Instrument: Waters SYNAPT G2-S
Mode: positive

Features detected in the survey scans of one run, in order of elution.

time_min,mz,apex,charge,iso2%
18.30,469.7912,4.6e2,-,-
18.30,463.2718,3.5e2,-,-
18.30,267.8764,3.1e2,-,-
18.30,370.8317,3.0e2,-,-
18.30,387.8392,2.6e2,-,-
18.30,386.7981,2.3e2,-,-
18.30,576.2447,2.2e2,-,-
18.30,371.8031,2.1e2,-,-
18.30,441.2982,2.1e2,-,-
18.30,270.9759,1.9e2,-,-
18.36,367.8330,7.3e2,-,-
18.36,279.8625,4.9e2,-,-
18.36,396.7914,3.8e2,-,-
18.36,456.7610,3.2e2,-,-
18.36,302.0753,3.0e2,-,-
18.36,689.2063,3.0e2,-,-
18.36,348.8853,2.9e2,-,-
18.36,475.8085,2.7e2,-,-
18.36,357.8470,2.5e2,-,-
18.36,310.8687,1.7e2,-,-
18.36,480.9455,1.6e2,-,-
18.36,597.7145,1.5e2,-,-
18.36,542.3207,1.4e2,-,-
18.36,421.7810,1.3e2,-,-
18.44,329.8443,7.8e2,-,-
18.44,341.8368,3.2e2,-,-
18.44,370.0487,2.4e2,-,-
18.44,371.8320,2.3e2,-,-
18.44,518.3235,1.6e2,-,-
18.49,355.8047,3.8e2,-,-
18.49,295.8744,3.0e2,-,-
18.49,474.7700,3.0e2,-,-
18.49,331.8407,2.7e2,-,-
18.49,413.8368,2.3e2,-,-
18.49,592.2070,2.1e2,-,-
18.49,330.8419,1.7e2,-,-
18.57,328.8794,5.0e2,-,-
18.57,385.8075,3.4e2,-,-
18.57,404.7798,2.6e2,-,-
18.57,375.8544,2.4e2,-,-
18.57,414.7980,1.9e2,-,-
18.57,484.7611,1.8e2,-,-
18.57,314.8473,1.7e2,-,-
18.57,336.8650,1.5e2,-,-
18.57,489.7700,1.4e2,-,-
18.63,527.1608,4.6e2,-,-
18.63,295.8349,3.7e2,-,-
18.63,309.9347,2.6e2,-,-
18.63,437.8118,2.3e2,-,-
18.63,409.8166,2.2e2,-,-
18.63,554.7470,2.1e2,-,-
18.63,262.9220,1.8e2,-,-
18.71,337.8629,2.9e2,-,-
18.71,302.8875,1.8e2,-,-
18.71,438.8246,1.7e2,-,-
18.71,546.7339,1.4e2,-,-
18.71,313.8784,1.4e2,-,-
18.76,408.7888,3.3e2,-,-
18.76,492.7751,3.0e2,-,-
18.76,461.7716,2.7e2,-,-
18.76,311.8297,2.2e2,-,-
18.76,353.8312,2.1e2,-,-
18.76,414.8366,2.0e2,-,-
18.82,350.8905,4.6e2,-,-
18.82,386.8478,3.2e2,-,-
18.82,347.8168,3.1e2,-,-
18.82,445.8009,2.5e2,-,-
18.82,375.8160,2.4e2,-,-
18.82,467.7916,2.2e2,-,-
18.82,308.8749,1.5e2,-,-
18.82,334.7894,1.4e2,-,-
18.82,323.8366,1.4e2,-,-
18.90,280.1008,4.6e2,-,-
18.90,282.9039,3.5e2,-,-
18.90,696.2322,3.0e2,-,-
18.90,361.8164,2.8e2,-,-
18.90,286.9191,2.5e2,-,-
18.90,319.8503,2.5e2,-,-
18.90,255.8779,1.8e2,-,-
18.96,527.1542,4.1e2,-,-
18.96,422.8557,3.6e2,-,-
18.96,337.8566,3.4e2,-,-
18.96,470.8006,2.8e2,-,-
18.96,269.9095,2.6e2,-,-
18.96,462.7814,2.6e2,-,-
18.96,386.8040,2.1e2,-,-
18.96,234.8639,1.7e2,-,-
18.96,537.7768,1.6e2,-,-
18.99,311.8351,5.1e2,-,-
18.99,318.8496,4.6e2,-,-
18.99,447.8114,2.7e2,-,-
18.99,387.8162,1.7e2,-,-
19.05,392.8228,4.2e2,-,-
19.05,363.8590,3.9e2,-,-
19.05,329.8506,3.4e2,-,-
19.05,190.9336,2.9e2,-,-
19.05,464.7704,2.0e2,-,-
19.05,450.0203,1.9e2,-,-
19.05,471.7635,1.8e2,-,-
19.05,473.7593,1.5e2,-,-
